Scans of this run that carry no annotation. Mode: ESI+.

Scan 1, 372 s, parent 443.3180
S over 40% at m/z 331.1446, 387.2077.
M 10 to 40% at m/z 388.2104, 443.3226.
W up to 10% at m/z 315.2340, 332.1454, 389.2151, 397.3257, 408.3529, 424.3314.

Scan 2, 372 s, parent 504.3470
S over 40% at m/z 504.3435.
W up to 10% at m/z 95.0897, 163.0160, 187.1138, 309.2755, 317.2065, 445.2682, 446.2789, 485.3228, 487.3777.

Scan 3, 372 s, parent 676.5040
S over 40% at m/z 184.0737.
M 10 to 40% at m/z 185.0772, 674.5117, 676.5032.
W up to 10% at m/z 86.0965, 125.0009, 133.1028, 332.1649.

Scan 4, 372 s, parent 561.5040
S over 40% at m/z 521.3126.
M 10 to 40% at m/z 522.3157.
W up to 10% at m/z 479.3226, 523.3141, 544.5052, 561.4980.

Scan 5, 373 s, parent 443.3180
S over 40% at m/z 387.2075.
M 10 to 40% at m/z 331.1450, 388.2080.
W up to 10% at m/z 119.0858, 159.1190, 187.1211, 332.1496, 409.2972, 425.3042, 426.3457.

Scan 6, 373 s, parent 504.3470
S over 40% at m/z 504.3431.
M 10 to 40% at m/z 447.2713.
W up to 10% at m/z 262.2520, 424.1406, 433.3727, 445.2602, 465.1591, 467.3176, 475.2674, 488.3848.

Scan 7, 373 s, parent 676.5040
S over 40% at m/z 184.0728.
M 10 to 40% at m/z 674.4993.
W up to 10% at m/z 60.0801, 86.0989, 125.0036, 135.0841, 185.0746, 272.1542, 303.2282, 337.2422.

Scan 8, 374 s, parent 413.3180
S over 40% at m/z 109.0663, 119.0865, 137.0596, 170.0843, 173.0963, 175.1116, 201.1633, 245.1698, 261.2573, 289.2415.

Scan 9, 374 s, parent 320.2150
S over 40% at m/z 180.9600, 221.9995, 279.0985, 280.2699, 281.2693, 282.0482, 304.1905.
M 10 to 40% at m/z 280.0437, 280.2522, 281.0587.

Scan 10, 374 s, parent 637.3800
S over 40% at m/z 170.9955, 335.2567, 337.1656, 583.3846, 601.3857, 602.3912, 619.3913.
M 10 to 40% at m/z 225.0395, 337.2658, 337.2785.

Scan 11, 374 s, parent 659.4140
S over 40% at m/z 335.2603, 337.2660.
M 10 to 40% at m/z 95.0846, 184.0506, 184.0726, 197.1249, 336.2524, 356.2079, 371.2640, 644.4982.

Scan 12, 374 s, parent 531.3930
S over 40% at m/z 493.3271.
M 10 to 40% at m/z 111.0848, 194.9995, 383.2696, 404.7939, 421.3436, 514.4079.
W up to 10% at m/z 397.8168, 401.2931, 494.3155.

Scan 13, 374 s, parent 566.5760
S over 40% at m/z 184.1711, 340.3214, 368.3529.
M 10 to 40% at m/z 206.7948, 341.3244, 368.3378, 369.3570, 450.4443, 538.5303, 539.5301.

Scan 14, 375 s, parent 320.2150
S over 40% at m/z 181.9590, 281.0509.
M 10 to 40% at m/z 176.9898, 180.9546, 209.1438, 211.0859, 221.9848, 267.1523, 278.0451, 320.2122.

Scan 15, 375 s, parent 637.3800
S over 40% at m/z 149.0232, 170.9938, 335.2590, 337.1650.
M 10 to 40% at m/z 179.0355, 225.0461, 336.1758, 337.2663, 540.5124, 619.3914.

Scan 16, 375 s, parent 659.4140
S over 40% at m/z 159.1152, 184.0694, 227.2031, 261.2216, 335.2578, 337.2675.
M 10 to 40% at m/z 97.0261, 313.1131, 369.2430, 643.3132.

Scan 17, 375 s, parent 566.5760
S over 40% at m/z 184.1705, 340.3182, 354.3323, 368.3522, 450.4358, 451.4497, 538.5286.
M 10 to 40% at m/z 170.1554, 369.3605, 451.4261.

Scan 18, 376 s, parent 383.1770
S over 40% at m/z 109.1025, 188.1482, 243.1795, 331.1429, 341.0972, 345.1507, 364.1958, 369.2358.
M 10 to 40% at m/z 119.0869, 345.1696.

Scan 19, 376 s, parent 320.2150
S over 40% at m/z 207.1353, 279.0954, 303.1405.
M 10 to 40% at m/z 181.1072, 197.0177, 251.1780, 267.1691, 282.2236, 283.1498, 301.2197.

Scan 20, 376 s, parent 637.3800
S over 40% at m/z 335.1743, 337.2704, 357.2962, 522.5054, 523.5137, 556.8403, 560.3134, 573.2402, 597.4863, 619.3773.

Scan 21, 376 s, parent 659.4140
S over 40% at m/z 227.2002, 659.4107.
M 10 to 40% at m/z 184.0705, 184.0815, 228.2029, 335.2377, 335.2581, 337.2728, 382.1939, 644.4059.

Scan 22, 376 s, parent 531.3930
S over 40% at m/z 244.0672, 394.2213, 439.3416, 491.2799, 491.3104, 493.3307, 513.4011.
M 10 to 40% at m/z 93.0676, 478.3694, 495.1434.

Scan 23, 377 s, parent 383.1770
S over 40% at m/z 331.1458.
M 10 to 40% at m/z 95.0868, 135.1187, 316.2142, 341.2034, 342.0995, 345.1653, 346.1526, 367.3825, 369.2392.

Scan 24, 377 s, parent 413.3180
S over 40% at m/z 131.0877, 133.1022, 261.2511, 379.3340, 397.3042, 397.3445.
M 10 to 40% at m/z 95.0870, 121.1031, 173.0948, 373.1887.

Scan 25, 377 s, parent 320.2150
S over 40% at m/z 261.2116, 277.0871, 279.0968, 279.2319, 280.0981, 281.0611, 292.2095, 302.2535.
M 10 to 40% at m/z 278.1526, 283.1349.

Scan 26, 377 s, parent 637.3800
S over 40% at m/z 582.4043, 637.3795.
M 10 to 40% at m/z 119.0829, 183.1113, 264.2379, 283.1971, 540.5156, 600.4230, 601.4211, 619.5234.

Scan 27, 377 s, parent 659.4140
S over 40% at m/z 313.2817, 335.2543, 448.1281.
M 10 to 40% at m/z 102.0881, 173.1306, 227.2031, 261.2188, 353.2616, 495.1209, 522.2997.

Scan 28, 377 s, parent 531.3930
S over 40% at m/z 178.9866, 406.7876, 453.0830, 491.3109, 492.3376, 493.3182, 499.3792, 504.3106, 513.3502, 513.3912.

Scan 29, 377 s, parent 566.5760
S over 40% at m/z 184.1701, 368.3471, 538.5278, 539.5321.
M 10 to 40% at m/z 156.1351, 159.1152, 169.1042, 450.4281, 450.4483, 525.2916.

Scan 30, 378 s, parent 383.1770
S over 40% at m/z 95.0866, 151.0793, 225.1610, 267.1675, 275.0742, 331.1500, 341.1009, 341.2039, 345.2413, 365.2826.

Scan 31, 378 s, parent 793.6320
S over 40% at m/z 497.3080, 537.3015.
M 10 to 40% at m/z 538.3024.
W up to 10% at m/z 498.3200.

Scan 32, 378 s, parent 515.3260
S over 40% at m/z 515.3224.
W up to 10% at m/z 497.3589.

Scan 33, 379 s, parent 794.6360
S over 40% at m/z 537.3028.
M 10 to 40% at m/z 497.3063, 538.3061.
W up to 10% at m/z 498.3005, 539.3120.

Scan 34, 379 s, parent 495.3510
S over 40% at m/z 443.2708.
M 10 to 40% at m/z 340.3219, 387.2060, 495.3439.
W up to 10% at m/z 184.0732, 331.1450, 341.3236.

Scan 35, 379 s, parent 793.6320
S over 40% at m/z 497.3083, 537.3028.
M 10 to 40% at m/z 538.2972, 538.3222.

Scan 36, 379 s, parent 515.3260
S over 40% at m/z 515.3231.
W up to 10% at m/z 91.0588, 261.2216, 311.1790, 335.2566, 361.2286, 404.2603, 416.3255, 477.3057, 497.3391.

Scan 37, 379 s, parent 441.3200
S over 40% at m/z 387.2077.
M 10 to 40% at m/z 165.0909, 331.1452, 388.2128.
W up to 10% at m/z 107.0868, 135.1161, 149.1346, 161.1322, 271.2416, 423.3251.

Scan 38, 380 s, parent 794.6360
S over 40% at m/z 537.3013.
M 10 to 40% at m/z 497.2899, 497.3112, 498.3077, 538.3106.
W up to 10% at m/z 184.0694.

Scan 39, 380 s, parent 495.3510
S over 40% at m/z 443.2713.
M 10 to 40% at m/z 387.2070.
W up to 10% at m/z 331.1483, 340.3264.

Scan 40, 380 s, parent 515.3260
S over 40% at m/z 515.3244.
M 10 to 40% at m/z 103.0433, 199.0219, 261.2266, 325.2227, 329.2371, 337.2696, 476.2697, 497.3557, 501.3823.

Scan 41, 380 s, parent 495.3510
S over 40% at m/z 443.2698.
M 10 to 40% at m/z 387.2075, 495.3436.
W up to 10% at m/z 331.1375.

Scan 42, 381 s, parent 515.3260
S over 40% at m/z 515.3293.
M 10 to 40% at m/z 363.1483.
W up to 10% at m/z 163.1494, 170.9974, 251.1776, 361.2732, 477.2710, 497.3555, 498.4067, 513.3680.

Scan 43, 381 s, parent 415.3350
S over 40% at m/z 379.3351, 397.3420, 398.3428.
M 10 to 40% at m/z 69.0729, 121.1040, 133.1032, 135.1139, 157.0992, 175.1100, 239.1554.

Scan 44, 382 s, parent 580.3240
S over 40% at m/z 136.9916, 146.0246, 147.0657, 220.9773, 229.0396, 249.1499, 337.1691, 337.2834, 360.6715, 441.1830.

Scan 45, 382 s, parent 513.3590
S over 40% at m/z 513.3532.
W up to 10% at m/z 161.1354, 244.9872, 287.1632, 319.1589, 343.2281, 362.2246, 409.3103, 457.2833, 471.3341.

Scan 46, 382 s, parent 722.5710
S over 40% at m/z 133.0818, 147.1283, 184.0750, 247.2088, 248.2102, 255.1582, 291.2319, 380.3142, 381.3232.
M 10 to 40% at m/z 309.2223.

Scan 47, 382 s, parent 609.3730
S over 40% at m/z 466.4346, 582.5583.
M 10 to 40% at m/z 184.1697, 467.4238, 583.5538, 592.5399, 593.5443.
W up to 10% at m/z 161.0951, 467.4496, 484.4402.

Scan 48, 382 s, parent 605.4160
S over 40% at m/z 177.1264.
M 10 to 40% at m/z 87.0432, 121.0659, 178.1297, 207.1006, 263.1650, 331.1642.
W up to 10% at m/z 161.0992, 163.0779, 219.1393.

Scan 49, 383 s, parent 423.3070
S over 40% at m/z 165.0922, 166.0926, 407.2945.
M 10 to 40% at m/z 121.0948, 159.1154, 161.0954, 173.0940, 175.1492, 287.1941, 385.1905.

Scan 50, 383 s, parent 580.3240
S over 40% at m/z 85.0300, 89.0596, 95.0839, 280.2448, 337.2579, 337.2740, 338.1662, 358.2456, 390.2688, 440.1761.

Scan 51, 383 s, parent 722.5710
S over 40% at m/z 184.0660, 184.0748, 380.2984, 380.3155, 381.3170, 536.3414.
M 10 to 40% at m/z 291.2210, 337.3003, 368.1433, 477.2935.

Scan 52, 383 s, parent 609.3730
S over 40% at m/z 466.4321, 582.5535.
M 10 to 40% at m/z 467.4264, 583.5570, 592.5409, 593.5372.
W up to 10% at m/z 184.1681, 317.1267, 484.4340, 584.5557.

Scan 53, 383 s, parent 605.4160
S over 40% at m/z 177.1274.
M 10 to 40% at m/z 87.0462, 121.0642, 178.1335, 207.1007, 263.1629, 605.4078.
W up to 10% at m/z 81.0693, 279.2311, 589.3965.

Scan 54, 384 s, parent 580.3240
S over 40% at m/z 87.0447, 97.0284, 190.9842, 219.0266, 228.0742, 310.0015, 337.2799, 338.2804, 353.0473, 382.0409.

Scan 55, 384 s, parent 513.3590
S over 40% at m/z 513.3533.
W up to 10% at m/z 133.0824, 175.0924, 177.1134, 198.0845, 359.1907, 429.3114, 439.3529, 495.3509, 496.3500.

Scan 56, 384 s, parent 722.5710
S over 40% at m/z 380.3145, 380.3265, 533.3464, 650.4927.
M 10 to 40% at m/z 131.0830, 340.3130, 341.0886, 485.1500, 633.4225, 657.4974.

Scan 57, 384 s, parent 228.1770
S over 40% at m/z 95.0849, 158.0980, 171.1129, 173.1284, 185.1284, 201.1645.
M 10 to 40% at m/z 81.0717, 135.1148, 148.0836, 211.1430.

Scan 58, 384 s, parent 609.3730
S over 40% at m/z 466.4348, 582.5535.
M 10 to 40% at m/z 467.4324, 564.5382, 583.5577, 592.5394, 593.5471.
W up to 10% at m/z 300.2616, 484.4415, 593.5215.

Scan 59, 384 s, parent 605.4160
S over 40% at m/z 177.1264.
M 10 to 40% at m/z 87.0428, 121.0629, 163.0751, 207.0975, 263.1650, 264.1708.
W up to 10% at m/z 168.1416, 208.1040, 447.3264.

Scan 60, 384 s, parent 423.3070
S over 40% at m/z 79.0517, 121.1005, 143.0819, 159.1241, 165.0892, 166.0996, 225.1646, 366.1541, 377.3273, 385.1862.

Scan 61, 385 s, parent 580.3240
S over 40% at m/z 103.0320, 135.1170, 229.0343, 237.1051, 263.2480, 302.9954, 307.0208, 309.0114, 322.1799, 359.1439.

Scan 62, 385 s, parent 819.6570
S over 40% at m/z 523.3228.
M 10 to 40% at m/z 524.3257, 537.2997.

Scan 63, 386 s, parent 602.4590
S over 40% at m/z 177.1264, 263.1644.
M 10 to 40% at m/z 67.0584, 87.0438, 121.0632, 207.1016, 261.2192, 273.2228, 291.1912, 584.3799.

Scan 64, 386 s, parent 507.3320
S over 40% at m/z 507.3288.
W up to 10% at m/z 223.1740, 261.2237, 304.1294, 383.1227, 428.1441, 460.3395, 467.3111, 491.4527, 499.7921.

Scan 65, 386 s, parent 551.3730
S over 40% at m/z 242.1288, 336.3759, 337.2234, 429.3018, 465.2693, 487.5911.
M 10 to 40% at m/z 184.0744, 275.1786, 511.3123, 519.3250.

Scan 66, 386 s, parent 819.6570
S over 40% at m/z 523.3245.
M 10 to 40% at m/z 524.3270, 537.3016.

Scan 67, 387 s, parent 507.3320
S over 40% at m/z 507.3275.
W up to 10% at m/z 141.0926, 159.1190, 238.9848, 241.1358, 278.1962, 321.2183, 356.2166, 451.2915, 465.3203.

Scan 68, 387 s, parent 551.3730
S over 40% at m/z 170.9956, 269.1774, 282.2865, 309.1880, 311.2125, 350.2020, 511.3398, 533.3853, 535.3095, 549.3655.

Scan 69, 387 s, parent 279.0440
S over 40% at m/z 201.0471, 237.2218.
M 10 to 40% at m/z 238.2277.
W up to 10% at m/z 121.0983, 135.1151, 159.1116, 184.1733, 202.0638, 261.2278, 279.0473.

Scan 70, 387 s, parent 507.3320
S over 40% at m/z 133.0985, 346.2152, 382.2067, 424.1490, 449.3365, 467.3077, 469.3315, 477.2874, 492.2735, 493.3456.

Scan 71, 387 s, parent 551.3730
S over 40% at m/z 290.1689, 491.3527, 510.3198, 510.3826, 511.2678, 511.3427, 512.3410, 513.3511, 519.2714, 537.3931.

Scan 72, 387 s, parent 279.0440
S over 40% at m/z 201.0453, 237.2217.
M 10 to 40% at m/z 238.2259.
W up to 10% at m/z 131.0835, 135.1161, 159.1162, 183.1173, 202.0462, 239.2267, 244.2064.

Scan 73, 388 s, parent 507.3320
S over 40% at m/z 507.3301.
W up to 10% at m/z 159.1144, 227.0817, 273.1863, 425.1636, 426.1415, 465.2433, 465.2819, 465.3232, 469.3496.

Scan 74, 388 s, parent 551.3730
S over 40% at m/z 117.0696, 143.0713, 355.2020, 382.1862, 392.2507, 451.2805, 509.4866, 510.3358, 511.3354, 535.3642.

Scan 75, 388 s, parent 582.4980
S over 40% at m/z 368.3532.
M 10 to 40% at m/z 369.3552.
W up to 10% at m/z 123.1176, 311.2951, 312.2952, 370.3586, 394.3682.

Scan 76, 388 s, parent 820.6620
S over 40% at m/z 523.3250.
M 10 to 40% at m/z 524.3320, 537.3045, 538.3083.

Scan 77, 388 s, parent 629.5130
S over 40% at m/z 351.2498.
M 10 to 40% at m/z 293.2113, 352.2526.
W up to 10% at m/z 184.0696, 261.2239, 275.2009, 293.1976, 337.2744, 353.2603, 615.4841.

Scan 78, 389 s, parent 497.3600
S over 40% at m/z 497.3593.
W up to 10% at m/z 303.0737, 339.2862, 387.2050, 387.2200, 441.2441, 443.2641, 444.2752, 457.2425, 479.3393.

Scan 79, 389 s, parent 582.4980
S over 40% at m/z 368.3528.
M 10 to 40% at m/z 311.2932, 369.3554.
W up to 10% at m/z 123.1175, 312.2981, 328.3196, 370.3590, 394.3653, 395.3790.

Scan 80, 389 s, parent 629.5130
S over 40% at m/z 351.2500.
M 10 to 40% at m/z 293.2100, 352.2555.
W up to 10% at m/z 123.1138, 163.0271, 184.0675, 217.1927, 275.2043, 337.2750, 353.2698.

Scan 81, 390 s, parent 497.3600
S over 40% at m/z 497.3565.
W up to 10% at m/z 117.0930, 173.0061, 345.2393, 347.2624, 387.2132, 388.1861, 443.2578, 443.2791, 444.2830.

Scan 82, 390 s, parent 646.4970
S over 40% at m/z 133.0859, 159.0752, 347.2427, 371.2117, 377.1912, 451.2873, 627.4743.
M 10 to 40% at m/z 89.0592, 184.0738, 537.2929.

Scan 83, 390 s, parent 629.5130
S over 40% at m/z 351.2509.
M 10 to 40% at m/z 293.2103, 352.2532.
W up to 10% at m/z 184.0732, 279.2342, 294.2145, 294.2263, 337.2758, 353.2639, 539.4340.

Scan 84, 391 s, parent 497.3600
S over 40% at m/z 497.3577.
W up to 10% at m/z 263.1673, 293.1009, 339.2856, 347.2546, 375.2206, 415.3139, 443.2723, 444.2780, 478.3893.

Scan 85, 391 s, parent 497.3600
S over 40% at m/z 497.3588.
W up to 10% at m/z 383.2896, 385.3518, 387.2003, 413.2935, 415.3160, 416.3249, 443.2757, 444.2715, 455.3075.

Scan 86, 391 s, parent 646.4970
S over 40% at m/z 184.0801, 223.2510, 335.2232, 646.5054.
M 10 to 40% at m/z 87.0409, 133.0890, 138.1400, 261.2191, 459.2977, 605.3604.

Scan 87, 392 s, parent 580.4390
S over 40% at m/z 368.3532.
M 10 to 40% at m/z 89.0598, 109.0990, 119.0807, 133.0842, 238.2066, 263.2369, 264.2681, 369.3529, 562.5206.

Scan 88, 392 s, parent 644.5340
S over 40% at m/z 133.0839, 177.1159.
M 10 to 40% at m/z 90.0672, 121.1056, 129.0717, 145.0281, 177.0548, 277.2199, 333.2048, 361.2552.

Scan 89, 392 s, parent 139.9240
S over 40% at m/z 98.9627.
M 10 to 40% at m/z 69.9819, 115.0510.

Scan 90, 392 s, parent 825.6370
S over 40% at m/z 261.2247, 339.2899.
M 10 to 40% at m/z 105.0648, 125.1367, 250.1030, 335.2585, 336.2588, 340.2906, 515.3138, 617.5033.

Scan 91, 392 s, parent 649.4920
S over 40% at m/z 86.0992, 184.0734, 227.1341, 279.2274, 631.4990, 633.4119.
M 10 to 40% at m/z 113.0994, 135.1156, 299.2000, 616.4155.

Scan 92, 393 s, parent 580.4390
S over 40% at m/z 281.1706, 368.3497.
M 10 to 40% at m/z 89.0589, 133.0850, 163.1453, 201.0200, 280.2626, 338.2644, 520.5086, 527.5105.

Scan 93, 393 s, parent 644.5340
S over 40% at m/z 102.0576, 133.0883, 145.0311, 147.1122, 177.0517, 184.0683, 335.2151, 335.2321, 391.2271, 459.2640.

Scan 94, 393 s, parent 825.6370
S over 40% at m/z 159.1044, 261.2220, 335.2561, 339.2871, 340.2932, 714.5259.
M 10 to 40% at m/z 186.9964, 435.3267, 501.3383, 599.4946.

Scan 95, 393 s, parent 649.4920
S over 40% at m/z 184.0715, 279.2295, 353.2579, 353.2779, 558.1896, 562.2054, 631.4913, 649.5009.
M 10 to 40% at m/z 305.1891, 364.2943.

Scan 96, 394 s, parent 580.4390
S over 40% at m/z 368.3470.
M 10 to 40% at m/z 177.1146, 263.1141, 279.0952, 281.1624, 281.1806, 283.1679, 286.2488, 294.1012, 562.4655.

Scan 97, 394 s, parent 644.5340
S over 40% at m/z 89.0615, 161.1101, 177.0549, 570.1926.
M 10 to 40% at m/z 133.0860, 145.0275, 335.2147, 337.3507, 339.2497, 427.2633.

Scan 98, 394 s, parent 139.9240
S over 40% at m/z 98.9632, 100.9581, 115.0571.
M 10 to 40% at m/z 75.9468, 77.0424, 81.0679, 113.0370, 128.0567, 128.0654.

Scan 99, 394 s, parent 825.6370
S over 40% at m/z 223.0642, 335.2571, 339.2922, 599.4982, 674.3604.
M 10 to 40% at m/z 201.0079, 279.2394, 340.2921, 463.1403, 781.4528.

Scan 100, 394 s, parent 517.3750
S over 40% at m/z 517.3712.
W up to 10% at m/z 149.0999, 233.2293, 306.2771, 333.1930, 419.2290, 427.3867, 479.3221, 490.0703, 501.3894.

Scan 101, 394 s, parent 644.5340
S over 40% at m/z 89.0624, 177.0550, 183.1468, 335.2247, 339.2549.
M 10 to 40% at m/z 57.0698, 133.0891, 345.1319, 553.4987, 627.4692.

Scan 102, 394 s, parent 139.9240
S over 40% at m/z 98.9608.
M 10 to 40% at m/z 59.9348, 71.0653, 97.1004, 100.9576, 101.0005, 115.0542, 117.0644, 124.0808.
W up to 10% at m/z 99.0105.

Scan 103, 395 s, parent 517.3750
S over 40% at m/z 517.3709.
W up to 10% at m/z 89.0577, 156.2022, 258.1276, 259.1284, 262.2603, 306.2698, 457.3093, 479.3134, 503.3364.

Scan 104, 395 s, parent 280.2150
S over 40% at m/z 242.2484.
M 10 to 40% at m/z 245.2268, 263.2363.
W up to 10% at m/z 81.0705, 95.0850, 109.1022, 161.1322, 243.2517, 246.2298, 264.2414.

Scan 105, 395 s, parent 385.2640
S over 40% at m/z 275.0831, 331.1447.
M 10 to 40% at m/z 276.0871, 332.1473.

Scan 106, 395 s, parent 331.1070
S over 40% at m/z 275.0828.
M 10 to 40% at m/z 276.0853.
W up to 10% at m/z 121.1011, 170.9920, 181.0411, 257.0757, 277.0841, 295.1042, 317.2558.

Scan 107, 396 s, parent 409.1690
S over 40% at m/z 368.2598.
M 10 to 40% at m/z 109.1015, 121.0709, 159.1234, 163.0475, 200.0267, 207.1393, 363.1555, 365.3962, 391.2575.

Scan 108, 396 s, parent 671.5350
S over 40% at m/z 319.2240, 375.2489.
M 10 to 40% at m/z 372.1921, 393.2580.

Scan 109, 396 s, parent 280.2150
S over 40% at m/z 242.2478.
M 10 to 40% at m/z 245.2257, 263.2365.
W up to 10% at m/z 95.0862, 109.1011, 135.1178, 147.1152, 161.1306, 243.2510, 264.2413.

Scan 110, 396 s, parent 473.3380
S over 40% at m/z 131.0877, 133.1001, 145.1037, 173.1316, 177.0792, 187.1444, 225.1635, 255.1749, 363.1797, 461.3389.

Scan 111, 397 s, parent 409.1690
S over 40% at m/z 105.0671, 127.0068, 135.1142, 191.1433, 199.1440, 201.1243, 213.1696, 229.1548, 391.1931, 391.3322.

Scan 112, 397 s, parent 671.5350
S over 40% at m/z 375.2517, 395.1694, 537.3218.
M 10 to 40% at m/z 335.2122, 669.4526.

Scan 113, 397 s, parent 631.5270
S over 40% at m/z 351.2500, 352.2545.
M 10 to 40% at m/z 279.2326, 353.2557.
W up to 10% at m/z 147.1198, 261.2144, 293.2135, 294.2078, 340.1825, 615.5017.

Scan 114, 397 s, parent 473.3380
S over 40% at m/z 473.3416.
W up to 10% at m/z 125.0936, 145.0993, 169.1015, 197.1382, 203.1438, 231.1586, 239.1802, 255.1709, 263.1818.

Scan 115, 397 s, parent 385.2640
S over 40% at m/z 254.1995, 257.1966, 273.1647, 275.0839, 331.1512, 345.1551, 347.2549, 348.2990, 367.2976.
M 10 to 40% at m/z 188.0736.

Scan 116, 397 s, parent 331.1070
S over 40% at m/z 113.0592, 149.1342, 190.1328, 203.0337, 225.0413, 227.1743, 275.0804, 291.2400, 293.2038, 312.2057.

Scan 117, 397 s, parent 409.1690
S over 40% at m/z 105.0774, 119.0854, 147.1208, 201.1668, 227.1725, 255.2194, 367.2367, 391.3116, 391.3345, 394.2970.

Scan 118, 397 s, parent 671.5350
S over 40% at m/z 319.2236, 375.2477.
M 10 to 40% at m/z 376.2562, 669.4551.

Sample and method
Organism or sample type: Lecanicillium psalliotae
Acquired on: Xevo TQ MS
Run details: strain: H35; medium: brown rice
Data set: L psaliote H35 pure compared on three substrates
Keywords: Hyperparasite fungi
